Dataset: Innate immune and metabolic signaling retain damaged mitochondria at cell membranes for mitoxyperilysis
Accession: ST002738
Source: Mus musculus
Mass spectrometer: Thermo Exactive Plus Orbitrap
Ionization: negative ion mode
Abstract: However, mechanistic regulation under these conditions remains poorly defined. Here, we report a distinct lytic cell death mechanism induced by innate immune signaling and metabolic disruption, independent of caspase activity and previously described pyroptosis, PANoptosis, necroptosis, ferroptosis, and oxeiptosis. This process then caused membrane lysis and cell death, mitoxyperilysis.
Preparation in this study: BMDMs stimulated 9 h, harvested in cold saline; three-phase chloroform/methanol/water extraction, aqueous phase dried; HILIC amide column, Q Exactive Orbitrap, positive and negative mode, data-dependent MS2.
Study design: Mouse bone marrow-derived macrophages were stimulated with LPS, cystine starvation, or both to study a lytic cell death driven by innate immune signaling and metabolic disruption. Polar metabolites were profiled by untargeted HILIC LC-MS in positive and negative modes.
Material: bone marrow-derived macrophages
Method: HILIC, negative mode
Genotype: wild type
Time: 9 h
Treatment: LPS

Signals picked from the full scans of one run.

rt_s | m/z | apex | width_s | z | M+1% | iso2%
1035 | 245.114 | 2.5e5 | 16 | - | - | -
1035 | 365.982 | 2.4e5 | 23 | - | - | -
1035 | 116.046 | 2.3e5 | 7 | - | - | -
1035 | 401.006 | 2.2e5 | 9 | - | - | -
1035 | 233.992 | 2.0e5 | 11 | - | - | -
1035 | 225.027 | 1.1e5 | 23 | - | - | -
1035 | 66.916 | 7.5e4 | 85 | - | - | -
1037 | 176.010 | 8.0e5 | 18 | - | - | -
1037 | 82.003 | 4.1e5 | 23 | - | - | -
1037 | 587.104 | 2.2e5 | 11 | - | - | -
1037 | 526.061 | 2.1e5 | 9 | - | - | -
1037 | 280.052 | 1.8e5 | 18 | - | - | -
1037 | 340.016 | 1.8e5 | 11 | - | - | -
1037 | 65.084 | 1.7e5 | 28 | - | - | -
1037 | 134.047 | 9.6e4 | 12 | - | - | -
1037 | 135.030 | 8.9e4 | 18 | - | - | -
1037 | 75.008 | 8.8e4 | 30 | - | - | -
1037 | 203.029 | 8.7e4 | 14 | - | - | -
1037 | 305.080 | 8.6e4 | 80 | - | - | -
1037 | 337.991 | 7.0e4 | 9 | - | - | -
1040 | 428.059 | 3.7e5 | 43 | - | - | -
1040 | 62.186 | 2.9e5 | 83 | - | - | -
1040 | 101.024 | 2.6e5 | 16 | - | - | -
1040 | 141.001 | 2.6e5 | 46 | - | - | -
1040 | 586.026 | 2.3e5 | 12 | - | - | -
1040 | 865.033 | 2.3e5 | 30 | - | - | -
1040 | 141.046 | 6.9e4 | 39 | - | - | -
1040 | 121.729 | 5.7e4 | 41 | - | - | -
1042 | 141.035 | 3.7e5 | 48 | - | - | -
1042 | 800.053 | 2.7e5 | 21 | - | - | -
1042 | 857.002 | 2.5e5 | 21 | - | - | -
1042 | 320.173 | 2.2e5 | 9 | - | - | -
1042 | 186.038 | 2.0e5 | 9 | - | - | -
1042 | 778.056 | 1.8e5 | 18 | - | - | -
1042 | 215.010 | 8.0e4 | 32 | - | - | -
1042 | 64.808 | 5.2e4 | 30 | - | - | -
1044 | 221.067 | 9.7e5 | 11 | - | - | -
1044 | 418.112 | 9.1e5 | 9 | - | - | -
1044 | 524.159 | 7.9e5 | 11 | - | - | -
1044 | 363.091 | 7.8e5 | 14 | - | - | -
1044 | 229.080 | 7.1e5 | 11 | - | - | -
1044 | 501.193 | 5.8e5 | 9 | - | - | -
1044 | 445.158 | 5.1e5 | 9 | - | - | -
1044 | 385.073 | 4.9e5 | 11 | - | - | -
1044 | 119.035 | 3.4e5 | 14 | - | - | -
1044 | 532.043 | 3.4e5 | 25 | - | - | -
1044 | 606.163 | 3.3e5 | 11 | - | - | -
1044 | 529.988 | 2.6e5 | 11 | - | - | -
1044 | 127.051 | 2.3e5 | 9 | - | - | -
1044 | 826.523 | 1.8e5 | 25 | 2 | 96 | -
1044 | 140.992 | 1.8e5 | 18 | - | - | -
1047 | 879.551 | 7.1e5 | 34 | - | - | -
1047 | 308.031 | 3.6e5 | 34 | - | - | -
1049 | 215.065 | 5.0e5 | 14 | - | - | -
1049 | 140.998 | 3.5e5 | 30 | - | - | -
1049 | 347.059 | 2.7e5 | 9 | - | - | -
1049 | 543.077 | 1.9e5 | 9 | - | - | -
1049 | 140.984 | 1.8e5 | 25 | - | - | -
1049 | 101.024 | 1.8e5 | 16 | - | - | -
1049 | 694.080 | 1.6e5 | 21 | - | - | -
1051 | 894.060 | 9.6e5 | 12 | - | - | -
1051 | 243.060 | 4.2e5 | 7 | - | - | -
1051 | 161.057 | 3.4e5 | 11 | - | - | -
1051 | 565.049 | 2.4e5 | 7 | - | - | -
1051 | 417.048 | 2.2e5 | 7 | - | - | -
1051 | 624.003 | 1.8e5 | 12 | - | - | -
1051 | 472.004 | 8.7e4 | 21 | - | - | -
1051 | 505.768 | 5.9e4 | 18 | - | - | -
1054 | 184.059 | 6.1e5 | 9 | - | - | -
1054 | 774.998 | 3.0e5 | 11 | - | - | -
1054 | 348.065 | 2.6e5 | 9 | - | - | -
1054 | 185.112 | 1.9e5 | 16 | - | - | -
1054 | 706.007 | 1.7e5 | 12 | - | - | -
1054 | 345.015 | 9.8e4 | 21 | - | - | -
1054 | 386.826 | 7.2e4 | 16 | - | - | -
1056 | 255.110 | 2.5e5 | 14 | - | - | -
1056 | 134.047 | 2.2e5 | 27 | - | - | -
1056 | 141.064 | 1.7e5 | 18 | - | - | -
1056 | 567.007 | 1.6e5 | 23 | - | - | -
1058 | 361.996 | 3.6e5 | 9 | - | - | -
1058 | 307.074 | 3.4e5 | 9 | - | - | -
1058 | 219.563 | 3.0e5 | 9 | - | - | -
1058 | 860.556 | 2.7e5 | 9 | - | - | -
1058 | 141.036 | 2.6e5 | 14 | - | - | -
1058 | 61.988 | 2.3e5 | 9 | - | - | -
1058 | 304.967 | 8.8e4 | 11 | - | - | -
1060 | 519.076 | 9.9e5 | 7 | - | - | -
1060 | 272.089 | 6.6e5 | 9 | - | - | -
1060 | 405.031 | 6.0e5 | 16 | - | - | -
1060 | 204.004 | 5.2e5 | 9 | - | - | -
1060 | 141.000 | 4.5e5 | 25 | - | - | -
1060 | 554.000 | 4.3e5 | 9 | - | - | -
1060 | 202.083 | 3.4e5 | 9 | - | - | -
1060 | 636.003 | 3.4e5 | 9 | - | - | -
1060 | 732.079 | 3.2e5 | 16 | - | - | -
1060 | 490.002 | 3.0e5 | 9 | - | - | -
1060 | 810.551 | 3.0e5 | 9 | - | - | -
1060 | 492.064 | 3.0e5 | 9 | - | - | -
1060 | 307.990 | 2.7e5 | 9 | - | - | -
1060 | 129.019 | 2.5e5 | 16 | - | - | -
1060 | 859.015 | 2.1e5 | 16 | - | - | -
1060 | 97.027 | 2.0e5 | 21 | - | - | -
1060 | 286.188 | 1.9e5 | 18 | - | - | -
1060 | 591.021 | 1.7e5 | 9 | - | - | -
1060 | 342.200 | 1.6e5 | 29 | - | - | -
1063 | 509.016 | 8.1e5 | 13 | - | - | -
1063 | 314.097 | 6.6e5 | 18 | - | - | -
1063 | 695.008 | 5.1e5 | 16 | - | - | -
1063 | 530.998 | 4.4e5 | 16 | - | - | -
1063 | 471.995 | 4.0e5 | 9 | - | - | -
1063 | 777.011 | 3.7e5 | 11 | - | - | -
1063 | 851.553 | 3.5e5 | 11 | - | - | -
1063 | 96.969 | 2.3e5 | 9 | - | - | -
1063 | 261.986 | 2.3e5 | 9 | - | - | -
1063 | 403.000 | 8.3e4 | 9 | - | - | -
1065 | 644.130 | 1.1e6 | 9 | - | - | -
1065 | 232.094 | 8.8e5 | 13 | - | - | -
1065 | 613.004 | 5.1e5 | 16 | - | - | -
1065 | 892.555 | 4.4e5 | 14 | - | - | -
1065 | 140.973 | 3.1e5 | 13 | - | - | -
1065 | 80.925 | 1.3e5 | 75 | - | - | -
1065 | 140.009 | 8.2e4 | 25 | - | - | -
1067 | 577.059 | 1.1e6 | 11 | - | - | -
1067 | 249.047 | 1.0e6 | 11 | - | - | -
1067 | 203.021 | 1.0e6 | 11 | - | - | -
1067 | 495.056 | 9.9e5 | 11 | - | - | -
1067 | 167.044 | 8.5e5 | 11 | - | - | -
1067 | 481.147 | 8.1e5 | 11 | - | - | -
1067 | 477.119 | 6.3e5 | 7 | - | - | -
1067 | 659.064 | 5.8e5 | 9 | - | - | -
1067 | 741.068 | 5.1e5 | 7 | - | - | -
1067 | 395.116 | 4.7e5 | 9 | - | - | -
1067 | 141.035 | 4.3e5 | 64 | - | - | -
1067 | 286.102 | 4.1e5 | 9 | - | - | -
1067 | 228.062 | 3.3e5 | 11 | - | - | -
1067 | 531.032 | 3.2e5 | 9 | - | - | -
1067 | 146.059 | 3.0e5 | 9 | - | - | -
1067 | 213.049 | 2.6e5 | 7 | - | - | -
1067 | 367.027 | 2.5e5 | 11 | - | - | -
1067 | 777.047 | 1.8e5 | 11 | - | - | -
1067 | 518.984 | 1.4e5 | 18 | - | - | -
1067 | 649.011 | 1.4e5 | 25 | - | - | -
1067 | 129.092 | 7.2e4 | 39 | - | - | -
1069 | 273.120 | 6.5e5 | 9 | - | - | -
1069 | 369.022 | 6.1e5 | 14 | - | - | -
1069 | 641.127 | 5.9e5 | 9 | - | - | -
1069 | 723.131 | 4.5e5 | 9 | - | - | -
1069 | 109.041 | 3.7e5 | 14 | - | - | -
1069 | 313.044 | 3.5e5 | 14 | - | - | -
1069 | 451.025 | 3.4e5 | 11 | - | - | -
1069 | 205.018 | 2.8e5 | 14 | - | - | -
1069 | 555.011 | 2.4e5 | 9 | - | - | -
1069 | 164.039 | 2.0e5 | 11 | - | - | -
1069 | 510.062 | 1.9e5 | 36 | - | - | -
1069 | 637.015 | 1.8e5 | 11 | - | - | -
1072 | 88.040 | 9.5e5 | 9 | - | - | -
1072 | 231.099 | 8.9e5 | 9 | - | - | -
1072 | 451.009 | 8.2e5 | 9 | - | - | -
1072 | 533.011 | 8.0e5 | 9 | - | - | -
1072 | 810.040 | 7.8e5 | 11 | - | - | -
1072 | 236.999 | 7.6e5 | 14 | - | - | -
1072 | 247.971 | 6.3e5 | 11 | - | - | -
1072 | 615.017 | 5.6e5 | 9 | - | - | -
1072 | 369.006 | 5.1e5 | 9 | - | - | -
1072 | 697.021 | 4.4e5 | 9 | - | - | -
1072 | 347.024 | 4.3e5 | 9 | - | - | -
1072 | 727.953 | 4.1e5 | 7 | - | - | -
1072 | 892.044 | 4.0e5 | 9 | - | - | -
1072 | 623.967 | 3.9e5 | 7 | - | - | -
1072 | 265.021 | 3.9e5 | 9 | - | - | -
1072 | 115.004 | 3.8e5 | 9 | - | - | -
1072 | 171.006 | 3.5e5 | 11 | - | - | -
1072 | 719.003 | 3.5e5 | 9 | - | - | -
1072 | 809.956 | 3.5e5 | 7 | - | - | -
1072 | 705.972 | 2.7e5 | 7 | - | - | -
1072 | 565.013 | 2.6e5 | 9 | - | - | -
1072 | 250.994 | 2.5e5 | 20 | - | - | -
1072 | 249.966 | 2.1e5 | 14 | - | - | -
1072 | 555.978 | 2.0e5 | 9 | - | - | -
1072 | 401.006 | 1.8e5 | 18 | - | - | -
1072 | 411.977 | 1.5e5 | 18 | - | - | -
1072 | 840.033 | 7.2e4 | 11 | - | - | -
1074 | 588.905 | 9.7e5 | 16 | 1 | 15 | -
1074 | 673.956 | 8.8e5 | 18 | 2 | 41 | -
1074 | 218.078 | 7.6e5 | 9 | - | - | -
1074 | 242.965 | 7.5e5 | 18 | - | - | -
1074 | 670.909 | 7.3e5 | 16 | - | - | -
1074 | 320.914 | 6.4e5 | 11 | - | - | -
1074 | 879.969 | 5.2e5 | 30 | - | - | -
1074 | 797.965 | 4.7e5 | 32 | - | - | -
1074 | 856.901 | 4.2e5 | 11 | - | - | -
1074 | 160.962 | 4.0e5 | 14 | - | - | -
1074 | 258.913 | 4.0e5 | 25 | - | - | -
1074 | 118.952 | 3.9e5 | 14 | - | - | -
1074 | 298.932 | 3.5e5 | 9 | - | - | -
1074 | 340.916 | 3.4e5 | 16 | - | - | -
1074 | 342.979 | 3.4e5 | 25 | - | - | -
1074 | 268.105 | 2.9e5 | 7 | - | - | -
1074 | 238.910 | 2.8e5 | 9 | - | - | -
1074 | 300.081 | 2.8e5 | 9 | - | - | -
1074 | 168.991 | 2.5e5 | 22 | - | - | -
1074 | 154.928 | 2.3e5 | 9 | - | - | -
1074 | 716.962 | 2.1e5 | 16 | - | - | -
1074 | 386.943 | 2.1e5 | 34 | - | - | -
1074 | 504.922 | 2.1e5 | 23 | - | - | -
1074 | 216.928 | 2.0e5 | 11 | - | - | -
1074 | 551.951 | 2.0e5 | 14 | - | - | -
1074 | 380.935 | 1.9e5 | 9 | - | - | -
1074 | 493.980 | 1.6e5 | 9 | - | - | -
1074 | 98.974 | 1.6e5 | 14 | - | - | -
1074 | 432.949 | 1.6e5 | 14 | - | - | -
1074 | 140.982 | 1.3e5 | 30 | - | - | -
1074 | 696.054 | 1.3e5 | 18 | - | - | -
1076 | 311.015 | 8.7e5 | 9 | - | - | -
1076 | 591.950 | 6.3e5 | 16 | - | - | -
1076 | 415.000 | 6.1e5 | 9 | - | - | -
1076 | 497.002 | 5.8e5 | 11 | - | - | -
1076 | 755.960 | 5.1e5 | 23 | 2 | 62 | -
1076 | 579.007 | 4.6e5 | 11 | - | - | -
1076 | 468.945 | 4.2e5 | 25 | - | - | -
1076 | 752.914 | 4.1e5 | 16 | - | - | -
1076 | 661.011 | 3.9e5 | 14 | - | - | -
1076 | 837.965 | 3.6e5 | 25 | 2 | 64 | -
1076 | 580.960 | 3.2e5 | 9 | - | - | -
1076 | 743.015 | 2.9e5 | 11 | - | - | -
1076 | 539.957 | 2.9e5 | 9 | - | - | -
1076 | 332.997 | 2.9e5 | 11 | - | - | -
1076 | 223.994 | 2.5e5 | 9 | - | - | -
1076 | 211.001 | 2.5e5 | 16 | - | - | -
1076 | 692.893 | 2.5e5 | 11 | - | - | -
1076 | 402.917 | 2.3e5 | 16 | - | - | -
1076 | 797.464 | 2.1e5 | 7 | - | - | -
1076 | 302.903 | 2.1e5 | 14 | - | - | -
1076 | 703.925 | 1.7e5 | 11 | - | - | -
1076 | 729.020 | 1.6e5 | 18 | - | - | -
1076 | 260.910 | 1.6e5 | 11 | - | - | -
1076 | 647.016 | 1.5e5 | 32 | - | - | -
1078 | 732.044 | 1.0e6 | 9 | - | - | -
1078 | 282.038 | 8.2e5 | 9 | - | - | -
1078 | 842.067 | 6.1e5 | 14 | - | - | -
1078 | 606.074 | 6.0e5 | 9 | - | - | -
1078 | 797.006 | 6.0e5 | 27 | - | - | -
1078 | 756.002 | 5.4e5 | 23 | 2 | 65 | -
1078 | 650.039 | 5.3e5 | 9 | - | - | -
1078 | 774.897 | 4.1e5 | 18 | - | - | -
1078 | 491.985 | 4.0e5 | 11 | - | - | -
1078 | 409.982 | 3.9e5 | 11 | - | - | -
1078 | 314.026 | 3.9e5 | 7 | - | - | -
1078 | 161.994 | 3.2e5 | 9 | - | - | -
1078 | 111.020 | 3.0e5 | 7 | - | - | -
1078 | 573.989 | 3.0e5 | 11 | - | - | -
1078 | 715.459 | 2.8e5 | 16 | - | - | -
1078 | 327.979 | 2.8e5 | 11 | - | - | -
1078 | 340.185 | 2.8e5 | 14 | - | - | -
1078 | 621.963 | 2.4e5 | 18 | - | - | -
1078 | 514.951 | 1.7e5 | 16 | - | - | -
1078 | 482.255 | 1.7e5 | 18 | - | - | -
1078 | 490.006 | 7.5e4 | 9 | - | - | -
1078 | 75.008 | 6.6e4 | 30 | - | - | -
1081 | 838.006 | 5.8e5 | 25 | 2 | 53 | -
1081 | 422.920 | 3.4e5 | 25 | - | - | -
1081 | 247.093 | 3.2e5 | 14 | - | - | -
1081 | 258.182 | 2.8e5 | 14 | - | - | -
1081 | 826.021 | 2.0e5 | 25 | - | - | -
1081 | 422.188 | 1.9e5 | 9 | - | - | -
1081 | 272.000 | 1.6e5 | 16 | - | - | -
1081 | 756.963 | 1.5e5 | 16 | - | - | -
1081 | 880.970 | 1.2e5 | 21 | - | - | -
1083 | 879.008 | 5.6e5 | 27 | - | - | -
1083 | 788.073 | 5.2e5 | 9 | - | - | -
1083 | 141.061 | 3.0e5 | 25 | - | - | -
1083 | 879.509 | 2.8e5 | 18 | - | - | -
1083 | 673.999 | 2.6e5 | 27 | - | - | -
1083 | 825.982 | 2.2e5 | 18 | - | - | -
1083 | 530.971 | 1.9e5 | 25 | - | - | -
1083 | 586.926 | 1.6e5 | 18 | - | - | -
1083 | 592.452 | 1.5e5 | 23 | - | - | -
1083 | 744.925 | 1.5e5 | 14 | - | - | -
1083 | 690.913 | 1.3e5 | 21 | - | - | -
1083 | 141.051 | 1.3e5 | 23 | - | - | -
1083 | 304.968 | 1.1e5 | 30 | - | - | -
1083 | 417.036 | 8.0e4 | 16 | - | - | -
1083 | 634.958 | 7.1e4 | 20 | - | - | -
1083 | 538.010 | 7.1e4 | 23 | - | - | -
1085 | 706.070 | 9.7e5 | 9 | - | - | -
1085 | 879.551 | 4.6e5 | 16 | - | - | -
1085 | 377.055 | 3.5e5 | 21 | - | - | -
1085 | 797.505 | 2.8e5 | 36 | 2 | 61 | -
1085 | 290.967 | 2.7e5 | 9 | - | - | -
1085 | 99.006 | 2.2e5 | 11 | - | - | -
1085 | 797.547 | 1.8e5 | 25 | - | - | -
1085 | 350.945 | 1.7e5 | 11 | - | - | -
1085 | 784.982 | 1.7e5 | 27 | - | - | -
1085 | 856.008 | 1.7e5 | 9 | 1 | 74 | -
1085 | 188.957 | 1.4e5 | 9 | - | - | -
1085 | 85.029 | 6.9e4 | 11 | - | - | -
1087 | 82.003 | 4.2e5 | 21 | - | - | -
1087 | 300.049 | 3.6e5 | 11 | - | - | -
1087 | 295.052 | 3.6e5 | 11 | - | - | -
1087 | 541.061 | 3.5e5 | 12 | - | - | -
1087 | 623.067 | 2.7e5 | 12 | - | - | -
1087 | 787.075 | 1.7e5 | 14 | - | - | -
1087 | 312.950 | 1.3e5 | 9 | - | - | -
1087 | 72.321 | 1.2e5 | 149 | - | - | -
1087 | 647.052 | 6.4e4 | 18 | - | - | -
1090 | 613.142 | 8.7e5 | 9 | - | - | -
1090 | 459.058 | 3.1e5 | 16 | - | - | -
1090 | 702.029 | 1.6e5 | 49 | - | - | -
1090 | 866.985 | 1.4e5 | 30 | - | - | -
1090 | 113.036 | 7.3e4 | 9 | - | - | -
1090 | 115.077 | 7.1e4 | 18 | - | - | -
1090 | 304.882 | 5.7e4 | 30 | - | - | -
1090 | 66.916 | 5.6e4 | 67 | - | - | -
1092 | 666.108 | 9.8e5 | 14 | 1 | 24 | -
1092 | 748.114 | 7.8e5 | 9 | - | - | -
1092 | 202.083 | 7.5e5 | 7 | - | - | -
1092 | 830.116 | 4.4e5 | 14 | 1 | 40 | -
1092 | 284.086 | 3.9e5 | 7 | - | - | -
1092 | 838.550 | 3.5e5 | 16 | - | - | -
1092 | 374.014 | 2.3e5 | 18 | - | - | -
1092 | 305.163 | 6.7e4 | 9 | - | - | -
1092 | 505.768 | 6.2e4 | 16 | - | - | -
1094 | 620.025 | 1.7e5 | 11 | - | - | -
1094 | 141.051 | 1.2e5 | 46 | - | - | -
1094 | 456.009 | 1.2e5 | 55 | - | - | -
1094 | 387.107 | 5.4e4 | 16 | - | - | -
1097 | 211.034 | 5.6e5 | 9 | - | - | -
1097 | 293.037 | 4.0e5 | 9 | - | - | -
1097 | 171.041 | 4.0e5 | 11 | - | - | -
1097 | 786.007 | 3.3e5 | 11 | - | - | -
1097 | 375.040 | 2.3e5 | 9 | - | - | -
1097 | 457.043 | 2.0e5 | 9 | - | - | -
1097 | 755.024 | 1.9e5 | 7 | - | - | -
1097 | 508.032 | 1.5e5 | 9 | - | - | -
1097 | 141.064 | 1.5e5 | 21 | - | - | -
1097 | 756.044 | 1.3e5 | 27 | - | - | -
1097 | 292.011 | 1.3e5 | 18 | - | - | -
1097 | 63.169 | 4.8e4 | 46 | - | - | -
1099 | 773.022 | 9.2e5 | 9 | - | - | -
1099 | 424.889 | 9.1e5 | 9 | - | - | -
1099 | 98.956 | 8.9e5 | 7 | - | - | -
1099 | 322.045 | 8.6e5 | 14 | - | - | -
1099 | 241.012 | 8.1e5 | 11 | - | - | -
1099 | 337.063 | 7.9e5 | 9 | - | - | -
1099 | 855.026 | 6.9e5 | 9 | - | - | -
1099 | 609.011 | 6.7e5 | 9 | - | - | -
1099 | 342.886 | 6.6e5 | 9 | - | - | -
1099 | 255.060 | 6.0e5 | 9 | - | - | -
1099 | 588.896 | 5.8e5 | 9 | - | - | -
1099 | 506.892 | 5.4e5 | 9 | - | - | -
1099 | 662.960 | 4.4e5 | 14 | - | - | -
1099 | 501.069 | 4.2e5 | 9 | - | - | -
1099 | 621.958 | 4.1e5 | 14 | - | - | -
1099 | 260.883 | 4.0e5 | 9 | - | - | -
1099 | 827.008 | 3.9e5 | 9 | - | - | -
1099 | 339.040 | 3.9e5 | 9 | - | - | -
1099 | 703.961 | 3.9e5 | 11 | - | - | -
1099 | 785.966 | 3.8e5 | 9 | - | - | -
1099 | 419.066 | 3.8e5 | 9 | - | - | -
1099 | 293.011 | 3.5e5 | 9 | - | - | -
1099 | 856.892 | 3.3e5 | 7 | - | - | -
1099 | 323.015 | 2.9e5 | 9 | - | - | -
1099 | 583.073 | 2.7e5 | 11 | - | - | -
1099 | 837.028 | 2.3e5 | 11 | - | - | -
1099 | 867.971 | 2.0e5 | 9 | - | - | -
1099 | 111.020 | 1.6e5 | 16 | - | - | -
1099 | 184.986 | 1.6e5 | 28 | - | - | -
1101 | 243.060 | 4.1e5 | 7 | - | - | -
1101 | 237.091 | 3.9e5 | 14 | - | - | -
1101 | 744.963 | 3.3e5 | 11 | - | - | -
1101 | 734.029 | 3.3e5 | 16 | - | - | -
1101 | 426.022 | 3.2e5 | 49 | - | - | -
1101 | 274.104 | 2.8e5 | 7 | - | - | -
1101 | 158.025 | 2.6e5 | 7 | - | - | -
1101 | 665.077 | 2.5e5 | 11 | - | - | -
1101 | 272.173 | 2.0e5 | 11 | - | - | -
1101 | 87.009 | 1.5e5 | 16 | - | - | -
1101 | 140.982 | 1.2e5 | 44 | - | - | -
1101 | 704.505 | 6.4e4 | 9 | - | - | -
1101 | 97.146 | 4.9e4 | 72 | - | - | -
1103 | 401.130 | 9.0e5 | 14 | - | - | -
1103 | 217.083 | 6.5e5 | 9 | - | - | -
1103 | 341.109 | 6.0e5 | 23 | 1 | 12 | -
1103 | 225.099 | 5.4e5 | 7 | - | - | -
1103 | 570.021 | 5.2e5 | 12 | - | - | -
1103 | 466.036 | 4.9e5 | 12 | - | - | -
1103 | 652.025 | 4.2e5 | 12 | - | - | -
1103 | 141.000 | 4.1e5 | 34 | - | - | -
1103 | 548.038 | 3.6e5 | 7 | - | - | -
1103 | 488.018 | 3.0e5 | 7 | - | - | -
1103 | 483.133 | 2.6e5 | 19 | - | - | -
1103 | 221.067 | 2.1e5 | 21 | - | - | -
1103 | 423.112 | 2.1e5 | 16 | - | - | -
1103 | 404.048 | 1.5e5 | 16 | - | - | -
1106 | 500.002 | 6.5e5 | 9 | - | - | -
1106 | 210.029 | 6.5e5 | 7 | - | - | -
1106 | 314.013 | 6.2e5 | 9 | - | - | -
1106 | 417.998 | 6.0e5 | 7 | - | - | -
1106 | 396.017 | 5.9e5 | 7 | - | - | -
1106 | 582.005 | 5.8e5 | 7 | - | - | -
